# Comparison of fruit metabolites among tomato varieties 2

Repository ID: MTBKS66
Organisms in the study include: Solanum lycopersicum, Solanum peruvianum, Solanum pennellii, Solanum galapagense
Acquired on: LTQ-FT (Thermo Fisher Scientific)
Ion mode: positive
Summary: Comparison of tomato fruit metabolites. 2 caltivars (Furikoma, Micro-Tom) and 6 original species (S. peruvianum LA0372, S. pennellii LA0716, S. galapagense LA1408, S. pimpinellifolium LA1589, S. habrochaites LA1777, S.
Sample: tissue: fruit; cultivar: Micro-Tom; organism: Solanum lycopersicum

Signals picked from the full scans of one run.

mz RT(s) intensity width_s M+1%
309.988 235 4.4e3 39 -
269.949 237 1.5e4 66 -
1080.558 237 1.2e4 6 -
308.003 238 6.3e4 19 -
810.469 238 5.9e3 16 -
810.395 241 6.6e4 19 -
311.992 241 1.9e4 31 -
1361.268 241 1.1e4 11 -
376.034 241 9.8e3 13 -
830.398 241 7.8e3 22 -
578.315 241 6.0e3 8 -
818.898 241 5.8e3 50 -
379.039 243 7.9e3 25 -
267.947 243 4.5e3 16 -
821.913 248 6.1e3 27 -
1361.290 248 4.5e3 8 -
311.002 249 4.8e4 16 -
1101.714 249 4.5e4 31 -
265.955 251 3.9e4 9 -
1218.585 252 1.1e4 11 -
830.404 252 5.9e3 12 -
553.267 256 2.3e4 8 -
308.978 256 3.1e3 16 -
311.002 257 4.6e4 19 -
821.414 257 9.4e3 59 -
265.954 259 5.7e4 27 -
810.937 259 3.0e4 10 -
1361.769 259 1.4e4 11 -
1080.560 259 8.0e3 11 -
609.232 259 4.2e3 17 -
810.381 260 4.8e4 6 -
1124.691 260 2.4e4 75 -
829.896 260 1.9e4 134 -
269.949 260 1.5e4 52 -
1118.736 260 1.5e4 30 69
611.278 260 1.1e4 135 -
625.279 260 8.1e3 50 -
554.266 260 5.8e3 13 -
553.586 260 5.3e3 30 -
1218.512 260 4.2e3 10 -
1218.564 262 2.2e4 24 -
819.922 262 6.3e3 11 -
810.972 262 3.8e3 24 -
1080.890 264 7.1e3 6 -
307.991 264 4.6e3 25 -
1114.558 265 1.2e4 16 -
811.456 268 5.1e3 33 -
1101.707 271 6.1e4 70 -
376.040 271 5.2e4 100 19
309.005 271 5.1e4 36 -
818.419 271 5.0e4 39 -
829.394 271 2.3e4 105 -
540.615 271 2.2e4 8 -
811.904 271 1.6e4 19 -
313.992 271 1.2e4 25 -
610.244 271 7.8e3 19 -
641.275 271 7.1e3 14 -
1360.769 271 6.9e3 17 -
266.958 271 5.9e3 9 -
378.037 273 6.5e4 42 -
269.949 273 1.6e4 20 -
1218.583 273 1.5e4 39 -
415.200 273 1.2e4 38 -
553.935 273 7.6e3 11 -
812.926 273 5.8e3 22 -
1114.570 274 9.6e3 20 -
265.956 278 3.6e4 9 -
810.470 279 6.6e3 31 64
610.316 279 5.1e3 87 -
309.988 279 4.7e3 53 -
307.991 279 3.7e3 34 -
236.184 281 3.3e4 14 -
553.263 285 3.0e4 16 -
553.253 285 9.6e3 17 -
578.314 285 6.8e3 22 -
377.043 285 6.6e3 11 -
558.588 287 8.7e3 81 -
1361.795 287 6.7e3 17 -
380.034 288 1.6e4 26 -
1361.271 288 1.3e4 17 -
1115.569 288 1.0e4 20 -
1123.639 288 7.3e3 12 -
309.984 288 3.9e3 19 -
834.420 290 1.2e4 28 -
309.005 291 4.3e4 17 -
553.933 291 9.6e3 22 -
810.396 293 6.8e4 28 -
609.222 293 3.5e3 12 -
553.266 295 2.6e4 34 -
267.951 296 5.3e4 39 -
308.009 296 5.7e3 56 -
378.036 298 6.0e4 56 -
311.002 298 5.3e4 64 -
236.184 298 3.1e4 34 -
818.396 298 7.1e3 66 -
269.949 299 1.2e4 14 -
579.272 304 8.3e3 9 -
553.588 304 6.8e3 17 -
1114.569 306 9.2e3 22 -
376.035 306 8.3e3 13 -
